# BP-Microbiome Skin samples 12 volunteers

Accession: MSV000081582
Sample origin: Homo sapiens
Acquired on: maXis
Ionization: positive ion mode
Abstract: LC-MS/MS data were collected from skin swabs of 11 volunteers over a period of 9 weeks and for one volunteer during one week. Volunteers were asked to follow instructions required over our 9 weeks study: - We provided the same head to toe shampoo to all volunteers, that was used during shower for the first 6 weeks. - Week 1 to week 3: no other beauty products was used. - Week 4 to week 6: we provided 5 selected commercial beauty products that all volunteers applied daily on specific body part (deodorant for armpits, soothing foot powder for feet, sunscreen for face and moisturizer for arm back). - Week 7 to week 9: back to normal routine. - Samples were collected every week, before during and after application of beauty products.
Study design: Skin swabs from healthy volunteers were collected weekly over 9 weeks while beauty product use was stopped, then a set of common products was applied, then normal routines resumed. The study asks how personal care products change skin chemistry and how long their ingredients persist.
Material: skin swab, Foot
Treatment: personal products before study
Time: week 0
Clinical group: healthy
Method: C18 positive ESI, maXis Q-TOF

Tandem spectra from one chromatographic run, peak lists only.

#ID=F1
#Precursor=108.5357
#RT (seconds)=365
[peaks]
97.026	84
98.014	84
107.023	100

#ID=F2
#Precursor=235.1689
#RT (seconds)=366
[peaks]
101.981	14
123.042	18
125.035	10
125.961	16
146.079	11
147.114	14
169.107	16
175.037	14
179.104	25
184.018	23
191.178	17
194.164	18
195.804	14
195.877	9
195.905	11
196.147	6
199.050	20
208.014	15
216.123	16
217.103	14
219.093	21
235.166	100

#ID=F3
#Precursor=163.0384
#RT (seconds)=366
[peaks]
84.956	20
107.048	34
109.064	35
117.958	21
121.955	32
125.981	23
138.990	28
147.075	22
148.087	29
163.037	100

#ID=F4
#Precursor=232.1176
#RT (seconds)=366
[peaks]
87.041	33
129.023	33
159.003	13
168.963	36
172.094	100
179.105	29
190.097	37
192.953	25
215.130	43
221.143	17

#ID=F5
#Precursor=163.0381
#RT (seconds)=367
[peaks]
119.055	28
132.968	27
143.998	39
152.005	54
160.035	42
163.036	100

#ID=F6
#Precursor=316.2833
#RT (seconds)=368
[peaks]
100.896	50
106.084	100
140.070	65
141.065	58
149.056	48
160.092	39
163.145	61
191.035	47
191.184	45
200.976	36
209.051	66
231.139	57
250.877	57
253.196	34
255.228	38
269.122	44
277.119	41
280.278	40
283.807	12
283.914	20

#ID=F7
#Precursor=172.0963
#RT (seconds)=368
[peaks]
89.941	100
114.102	19
115.999	39
131.930	47
131.952	46
148.975	72
153.053	50
154.964	47
172.095	93

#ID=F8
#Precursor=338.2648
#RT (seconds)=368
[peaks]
118.092	34
135.113	41
153.115	50
161.103	42
163.039	42
195.124	34
196.136	30
217.141	31
239.230	40
255.174	29
296.292	28
299.156	46
309.889	28
319.303	31
321.185	22
322.287	32
322.651	38
331.176	44
336.158	40
336.249	31
336.297	55
338.263	100

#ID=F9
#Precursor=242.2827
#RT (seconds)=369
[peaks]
99.081	36
107.048	51
130.968	47
196.019	33
200.089	26
225.185	28
227.116	37
242.287	100

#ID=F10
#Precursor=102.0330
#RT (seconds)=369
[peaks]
79.020	68
84.962	78
88.023	100
90.016	43
97.027	82
97.126	19

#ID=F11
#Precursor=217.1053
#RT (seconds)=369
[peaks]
132.954	48
133.926	29
135.044	35
136.111	35
157.106	48
158.082	45
159.083	28
169.987	38
176.973	33
217.107	100

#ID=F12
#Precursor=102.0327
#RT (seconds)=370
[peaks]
79.019	49
84.961	24
88.023	100
97.028	34

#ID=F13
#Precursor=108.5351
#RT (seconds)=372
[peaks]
91.437	22
91.574	100
96.007	76
97.514	95
98.514	86

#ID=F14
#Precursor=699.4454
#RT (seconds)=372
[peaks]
119.087	13
278.199	19
375.040	12
375.236	12
407.911	15
410.746	19
420.216	15
442.710	16
469.341	15
487.371	12
526.094	15
528.390	13
552.297	12
597.406	14
605.871	19
665.452	23
679.043	16
679.339	13
693.730	13
697.408	12
697.458	20
699.440	100

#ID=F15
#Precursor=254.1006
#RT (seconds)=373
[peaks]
87.041	23
88.043	24
94.042	23
115.072	23
128.935	17
141.171	23
170.956	19
171.859	17
172.095	100
173.096	60
175.224	14
177.129	26
213.007	23
219.208	20
219.930	17
228.139	21
229.068	23
232.162	25
237.128	24
237.217	20
243.945	30
254.099	99

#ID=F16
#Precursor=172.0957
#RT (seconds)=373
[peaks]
89.939	57
95.082	55
103.073	38
109.995	60
112.954	44
126.990	40
130.967	100
136.943	50
145.060	32
148.973	57
155.082	19
158.027	42
172.100	91

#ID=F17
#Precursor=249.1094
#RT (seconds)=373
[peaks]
165.096	44
177.092	42
191.099	33
193.995	19
221.081	32
226.054	35
227.899	46
229.950	7
249.110	100

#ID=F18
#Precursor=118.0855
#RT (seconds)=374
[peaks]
108.112	3
118.087	100

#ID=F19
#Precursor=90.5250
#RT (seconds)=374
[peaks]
78.863	22
79.018	100
88.024	53
88.639	24
90.528	72

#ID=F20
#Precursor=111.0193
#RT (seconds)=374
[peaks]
88.002	76
88.021	57
92.025	14
96.009	14
97.009	43
97.029	93
97.953	26
99.017	100
111.020	28

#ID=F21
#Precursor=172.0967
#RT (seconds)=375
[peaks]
89.937	48
98.983	65
107.948	63
112.960	65
113.940	68
130.965	100
131.929	46
132.064	58
148.981	49
149.000	54
153.201	48
172.097	91

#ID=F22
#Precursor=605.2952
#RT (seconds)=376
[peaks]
109.100	15
133.083	15
175.108	13
190.127	21
195.054	17
219.137	19
249.104	15
271.996	14
295.150	16
309.126	13
309.242	15
350.300	13
357.946	17
403.111	16
406.715	14
414.165	16
426.317	15
447.793	18
507.296	15
525.419	22
572.364	13
605.290	100

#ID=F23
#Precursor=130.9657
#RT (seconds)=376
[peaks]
84.002	9
88.006	48
100.014	60
109.017	82
111.018	94
113.964	35
114.104	46
115.965	53
117.958	25
120.022	100

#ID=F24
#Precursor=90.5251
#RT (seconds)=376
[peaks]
79.017	44
88.024	100
90.526	39

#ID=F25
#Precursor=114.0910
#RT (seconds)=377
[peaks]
113.059	5
113.093	8
113.964	12
114.051	12
114.091	100

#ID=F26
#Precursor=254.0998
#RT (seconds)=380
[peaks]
87.043	53
111.119	37
123.080	44
145.987	44
172.097	100
173.099	51
186.233	40
187.107	29
194.080	39
195.093	36
196.136	25
197.014	24
199.873	42
211.065	36
212.123	39
216.207	39
231.931	33
232.134	45
236.177	33
237.085	56
237.900	22
239.150	33

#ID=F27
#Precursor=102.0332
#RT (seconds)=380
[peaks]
79.018	100
80.017	94
88.022	86
90.020	77
97.028	95

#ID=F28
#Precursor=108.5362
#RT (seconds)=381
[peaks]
87.005	100
97.925	17
97.996	64
98.016	78

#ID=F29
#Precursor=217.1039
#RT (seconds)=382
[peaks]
100.022	51
154.125	18
158.081	31
160.085	45
166.791	38
166.989	57
174.950	46
187.086	63
190.037	33
192.133	61
217.100	100

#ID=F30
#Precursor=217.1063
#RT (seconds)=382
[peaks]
97.099	14
134.071	12
137.091	18
153.952	15
175.040	22
176.982	19
179.217	7
181.154	27
189.191	20
191.110	22
192.969	12
194.974	8
204.253	9
217.105	100
